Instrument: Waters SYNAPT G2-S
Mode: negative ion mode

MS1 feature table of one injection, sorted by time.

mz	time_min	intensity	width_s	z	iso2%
526.756	11.42	3.6e2	49	-	-
478.843	11.42	3.3e2	45	-	-
821.703	11.42	2.7e2	64	-	-
808.754	11.42	1.7e2	32	-	-
378.269	11.50	3.3e2	32	-	-
741.296	11.50	3.1e2	49	-	-
732.844	11.50	2.9e2	28	-	-
658.724	11.50	2.4e2	37	-	-
836.725	11.50	1.6e2	24	-	-
594.748	11.56	3.2e2	28	-	-
239.066	11.56	3.0e2	52	-	-
164.927	11.56	2.7e2	49	-	-
814.776	11.61	2.9e2	80	-	-
349.896	11.61	2.8e2	73	-	-
800.708	11.61	2.4e2	37	-	-
459.205	11.61	2.1e2	25	-	-
684.733	11.69	3.6e2	37	-	-
792.746	11.69	3.0e2	44	-	-
154.996	11.69	2.9e2	77	-	-
136.041	11.69	1.8e2	40	-	-
747.779	11.83	3.6e2	57	-	-
529.297	11.83	3.5e2	37	-	-
837.707	11.83	2.5e2	42	-	-
742.830	11.83	2.0e2	24	-	-
802.722	11.89	3.6e2	49	-	-
664.861	11.89	3.1e2	65	-	-
585.796	11.89	2.2e2	20	-	-
805.522	11.97	3.4e2	97	-	-
810.671	11.97	3.3e2	44	-	-
337.027	11.97	2.6e2	44	-	-
387.151	11.97	2.5e2	20	-	-
798.717	11.97	2.0e2	17	-	-
444.930	12.03	3.3e2	147	-	-
299.259	12.03	1.7e2	40	-	-
296.882	12.09	3.8e2	32	-	-
560.793	12.17	3.8e2	65	-	-
680.834	12.17	3.7e2	65	-	-
596.832	12.17	3.3e2	105	-	-
746.692	12.17	2.6e2	17	-	-
808.731	12.17	2.5e2	57	-	-
580.901	12.23	3.8e2	85	-	-
450.818	12.23	2.6e2	32	-	-
532.785	12.31	4.0e2	102	-	-
104.954	12.31	4.0e2	65	-	-
434.847	12.31	3.8e2	44	-	-
341.140	12.31	3.5e2	117	-	-
728.714	12.31	3.1e2	28	-	-
278.969	12.31	3.1e2	114	-	-
220.954	12.31	2.6e2	53	-	-
492.806	12.36	3.3e2	94	-	-
814.685	12.36	3.0e2	35	-	-
185.006	12.44	3.4e2	24	-	-
417.879	12.44	2.8e2	28	-	-
585.790	12.44	2.3e2	37	-	-
441.249	12.44	2.2e2	28	-	-
356.158	12.50	4.0e2	33	-	-
408.848	12.50	3.5e2	142	-	-
422.822	12.50	3.5e2	69	-	-
195.066	12.50	2.4e2	37	-	-
824.702	12.56	2.9e2	20	-	-
753.718	12.56	2.8e2	15	-	-
279.162	12.56	2.8e2	44	-	-
648.888	12.56	2.5e2	60	-	-
821.722	12.56	2.3e2	44	-	-
431.189	12.64	3.6e2	32	-	-
367.215	12.64	3.0e2	32	-	-
658.730	12.64	2.4e2	60	-	-
256.901	12.70	3.6e2	105	-	-
816.763	12.70	3.5e2	65	-	-
739.750	12.70	2.2e2	24	-	-
578.861	12.70	2.1e2	45	-	-
250.144	12.78	3.9e2	57	-	-
596.876	12.78	3.9e2	134	-	-
528.890	12.78	3.3e2	122	-	-
616.750	12.78	2.7e2	28	-	-
128.035	12.78	2.6e2	45	-	-
812.677	12.84	3.8e2	32	-	-
381.169	12.92	2.7e2	33	-	-
612.848	12.92	2.5e2	24	-	-
838.674	12.98	3.5e2	57	-	-
560.793	12.98	3.4e2	52	-	-
740.742	12.98	3.3e2	24	-	-
149.994	12.98	2.9e2	81	-	-
814.675	12.98	2.6e2	32	-	-
380.830	13.12	2.9e2	37	-	-
460.860	13.17	3.4e2	42	-	-
311.199	13.26	3.6e2	77	-	-
498.786	13.80	3.8e2	25	-	-
388.781	13.80	3.0e2	37	-	-
330.839	13.88	3.7e2	33	-	-
346.802	13.88	2.5e2	20	-	-
344.807	13.94	4.0e2	28	-	-
502.791	13.94	3.4e2	25	-	-
512.848	13.94	3.0e2	15	-	-
453.856	14.00	3.8e2	33	-	-
628.767	14.00	3.7e2	25	-	-
410.780	14.00	3.7e2	48	-	-
492.766	14.00	3.3e2	24	-	-
710.723	14.00	2.8e2	28	-	-
465.805	14.00	2.7e2	28	-	-
705.707	14.00	2.6e2	35	-	-
331.839	14.08	3.6e2	33	-	-
741.652	14.08	3.2e2	20	-	-
389.804	14.08	3.0e2	24	-	-
754.752	14.08	2.9e2	45	-	-
393.781	14.08	2.8e2	24	-	-
541.778	14.08	2.3e2	37	-	-
152.923	14.14	3.9e2	37	-	-
477.833	14.14	3.7e2	48	-	-
599.734	14.14	3.5e2	48	-	-
712.721	14.14	3.4e2	40	-	-
429.795	14.14	3.2e2	45	-	-
212.908	14.14	2.9e2	28	-	-
409.844	14.14	2.8e2	35	-	-
426.815	14.22	3.5e2	24	-	-
673.737	14.22	3.5e2	45	-	-
637.722	14.22	3.0e2	44	-	-
747.743	14.22	2.9e2	17	-	-
165.902	14.27	3.6e2	40	-	-
529.753	14.27	3.1e2	32	-	-
236.869	14.27	2.3e2	37	-	-
494.786	14.35	3.5e2	33	-	-
628.775	14.35	2.4e2	32	-	-
498.813	14.35	2.1e2	37	-	-
414.823	14.41	3.7e2	40	-	-
645.735	14.41	3.2e2	37	-	-
687.363	14.41	3.1e2	20	-	-
573.818	14.41	2.3e2	20	-	-
178.050	14.41	2.3e2	24	-	-
336.889	14.47	2.7e2	32	-	-
741.720	14.47	2.7e2	28	-	-
674.352	14.47	2.1e2	24	-	-
